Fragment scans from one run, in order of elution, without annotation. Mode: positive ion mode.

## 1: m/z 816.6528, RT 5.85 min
strong (>30%): 184.0718 627.5356 636.5895 758.5635 798.6465
medium (5-30%): 185.0775 262.2543 600.5676 603.5390 618.5847 631.5581 654.5967 757.5569
weak (<5%): 280.2628 588.5643 597.4991 799.5385

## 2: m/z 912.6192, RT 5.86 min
strong (>30%): 727.5649 854.5642
weak (<5%): 184.0731

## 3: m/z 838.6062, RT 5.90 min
strong (>30%): 653.5479
medium (5-30%): 697.5146 780.5530
weak (<5%): 652.5397

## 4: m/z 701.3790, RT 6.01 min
strong (>30%): 184.0722 521.5103 683.5618
medium (5-30%): 264.2675 265.2704 282.2781 340.2939 362.2444 363.2499 503.4948 520.5069 539.5226 575.5081 603.5336 660.2854
weak (<5%): 283.2837 313.2749 339.2889 388.2605 389.2610 538.5184 560.4770 643.2922 682.5679

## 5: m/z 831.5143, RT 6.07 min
strong (>30%): 184.0733 627.5301
medium (5-30%): 185.0768 603.5361 651.5331 763.4530 787.4518 813.6782
weak (<5%): 343.1999 771.5134

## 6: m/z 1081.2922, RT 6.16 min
strong (>30%): 728.5158 1081.2941
medium (5-30%): 669.4491

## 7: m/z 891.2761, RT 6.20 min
strong (>30%): 613.5544 614.5572 705.5762 706.5822 874.5828 891.2789
medium (5-30%): 833.5929 873.5854
weak (<5%): 832.5858

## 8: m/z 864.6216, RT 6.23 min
strong (>30%): 806.5685
medium (5-30%): 184.0726 679.5646 723.5306

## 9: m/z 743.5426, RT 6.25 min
strong (>30%): 732.5494 743.5513
medium (5-30%): 184.0730 545.5099 563.5261 571.4689 600.5078 602.5168 628.5332 695.4603 725.5734 726.5137
weak (<5%): 262.2526 601.5078 708.5756 733.5674

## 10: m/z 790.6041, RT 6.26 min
strong (>30%): 605.5431 732.5530
medium (5-30%): 184.0731 604.5363 649.5182
weak (<5%): 603.5334

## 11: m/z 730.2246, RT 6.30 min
strong (>30%): 184.0724
medium (5-30%): 185.0764 308.2937 310.3076 532.5005 589.5078 711.5787 712.5680
weak (<5%): 250.2533 550.5246 587.5041 712.6035

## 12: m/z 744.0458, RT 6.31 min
strong (>30%): 184.0724 708.5732 726.5844 732.5529 733.5546 744.0478
medium (5-30%): 185.0727 262.2485 264.2674 546.5247 547.4646 549.4838 564.5333 571.4687 572.4762 582.5369 601.5193 602.5095 603.5193 628.5284 629.5471 695.4560 696.4594 725.5762 727.5952
weak (<5%): 313.2694 476.3142 478.3391 550.4833 563.5367 582.5688 600.5156 708.6111 709.5636 727.6138 728.5410

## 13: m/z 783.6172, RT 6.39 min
strong (>30%): 184.0729 185.0755
medium (5-30%): 125.0000 781.0726
weak (<5%): 497.3417

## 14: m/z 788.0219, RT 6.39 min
strong (>30%): 603.5339
medium (5-30%): 184.0726

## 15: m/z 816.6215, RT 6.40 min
strong (>30%): 631.5641 758.5685
medium (5-30%): 184.0730
weak (<5%): 675.5332

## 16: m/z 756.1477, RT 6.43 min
strong (>30%): 184.0728 738.5930
medium (5-30%): 262.2522 550.4858 558.5467 572.4613 576.5300 576.5649 696.4534 696.4815 697.4730 732.5396 753.5892
weak (<5%): 146.9808 280.2649 629.5610 733.5407 735.5280 738.6251 738.6471

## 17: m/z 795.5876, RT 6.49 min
strong (>30%): 579.5339
medium (5-30%): 654.5534 778.5562
weak (<5%): 610.5673

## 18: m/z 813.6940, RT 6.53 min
strong (>30%): 628.5358 813.6836
medium (5-30%): 184.0717 207.9974 627.5372
weak (<5%): 341.3055 342.3067 606.5493

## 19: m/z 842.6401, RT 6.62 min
strong (>30%): 657.5750 784.5816
medium (5-30%): 184.0731

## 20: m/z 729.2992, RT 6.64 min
strong (>30%): 264.2703 265.2685 548.5366 549.5405 567.5539 710.5930 711.5931
medium (5-30%): 184.0736 266.2785 339.2873 390.2743 530.5310 531.5397 547.5345 566.5486
weak (<5%): 253.2679 282.2790 302.2880 313.2667 518.5177 535.5117 550.5273 551.5625 564.5557 567.5856 710.6358

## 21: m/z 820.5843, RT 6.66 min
strong (>30%): 820.5905
medium (5-30%): 184.0722 802.6194
weak (<5%): 264.2666 622.5554 640.5637 658.5712 679.5640 761.5885 762.5845

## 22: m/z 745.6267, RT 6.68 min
strong (>30%): 565.5367 727.5895
medium (5-30%): 184.0726 264.2676 265.2714 535.5266 546.5226 547.5259 564.5339 604.5247
weak (<5%): 549.5416 583.5455

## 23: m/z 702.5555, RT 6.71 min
strong (>30%): 311.2566 312.2616 313.2646 390.2767 391.2802 392.2825 561.5145
medium (5-30%): 339.2890 340.2923 341.2966 435.2700 436.2731 559.5049 560.5129 684.5218
weak (<5%): 293.3040 363.2476 364.2530 700.2803

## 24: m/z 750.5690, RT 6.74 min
strong (>30%): 361.2737 390.2766 609.5234
medium (5-30%): 364.2615 387.2883 389.3057
weak (<5%): 484.2820 732.5323

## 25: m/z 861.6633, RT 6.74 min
strong (>30%): 184.0731 760.5842
medium (5-30%): 185.0775 385.2724 676.6086 761.5879 774.5355
weak (<5%): 676.5825

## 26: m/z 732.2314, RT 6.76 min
strong (>30%): 184.0723
medium (5-30%): 185.0748
weak (<5%): 590.5235 591.5219 713.6032

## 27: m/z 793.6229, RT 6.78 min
strong (>30%): 184.0719 652.5353
medium (5-30%): 185.0753 608.5595 651.5253 735.5724
weak (<5%): 606.5644 607.5640

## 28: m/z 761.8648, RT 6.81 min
strong (>30%): 184.0729 185.0752
medium (5-30%): 125.0000 184.8570 497.3439 759.1617
weak (<5%): 86.0978 184.9612 496.3406 578.5217

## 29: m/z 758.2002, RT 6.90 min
strong (>30%): 184.0730 740.6055
medium (5-30%): 560.5394 578.5527
weak (<5%): 185.0769 264.2685 739.6135

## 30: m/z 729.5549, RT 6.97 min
strong (>30%): 729.5587
medium (5-30%): 339.2869 340.2900 341.2965 390.2658 549.5437 588.5416 711.5960
weak (<5%): 184.0749 264.2671 265.2753 337.2722 338.2754 342.2967 388.2610 389.2660 391.2759 392.2807 393.2896 464.3059 531.5228 567.5538 586.5215 587.5317 587.5511

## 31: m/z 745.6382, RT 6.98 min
strong (>30%): 604.5379
medium (5-30%): 184.0733 603.5352
weak (<5%): 265.2533

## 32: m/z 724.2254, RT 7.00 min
strong (>30%): 361.2779 364.2680
medium (5-30%): 117.0691 264.2558 339.2893

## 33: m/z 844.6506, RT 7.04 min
strong (>30%): 659.5960
medium (5-30%): 786.6014
weak (<5%): 184.0723

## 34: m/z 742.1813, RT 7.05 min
strong (>30%): 562.5550 724.6064
medium (5-30%): 264.2682 278.2853 532.5344 544.5457 550.5624 601.5185 627.5276 627.5546 725.5129
weak (<5%): 568.5657 580.5530 580.5911

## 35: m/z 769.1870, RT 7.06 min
strong (>30%): 627.5337 628.5375
medium (5-30%): 341.3047
weak (<5%): 342.3087

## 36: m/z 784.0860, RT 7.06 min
strong (>30%): 184.0726 724.4959 766.5988
medium (5-30%): 146.9818 185.0775 577.5310 578.5237 586.5519 586.6091 599.4844 600.4971 600.5267 601.5054 604.5623 642.5579 761.5756 766.6299 767.3023 781.5934 782.5565
weak (<5%): 586.5254 628.5543 724.5305 763.4639 765.6104

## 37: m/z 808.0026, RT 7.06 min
strong (>30%): 627.5888 789.6417
medium (5-30%): 184.0723 262.2541 263.2566 609.5790 749.5836
weak (<5%): 625.5222 626.5842 645.5835 645.6174

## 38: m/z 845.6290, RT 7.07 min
strong (>30%): 660.6006
medium (5-30%): 659.5976 787.6041

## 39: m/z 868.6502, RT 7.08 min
strong (>30%): 683.5959 810.5995
medium (5-30%): 184.0717

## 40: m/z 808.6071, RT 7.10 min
strong (>30%): 625.5148 628.5900 749.5081 790.6457
medium (5-30%): 184.0726 262.2519 263.2543 603.5366 610.5850 627.5859 646.5999
weak (<5%): 146.9809 264.2601 626.5851

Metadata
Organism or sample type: Mus musculus
Study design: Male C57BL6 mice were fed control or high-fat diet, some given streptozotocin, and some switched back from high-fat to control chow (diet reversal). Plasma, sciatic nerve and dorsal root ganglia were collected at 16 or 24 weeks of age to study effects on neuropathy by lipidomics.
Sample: strain: C57BL/6; material: sciatic nerve; treatment: control diet; time: 16 weeks of age
Title: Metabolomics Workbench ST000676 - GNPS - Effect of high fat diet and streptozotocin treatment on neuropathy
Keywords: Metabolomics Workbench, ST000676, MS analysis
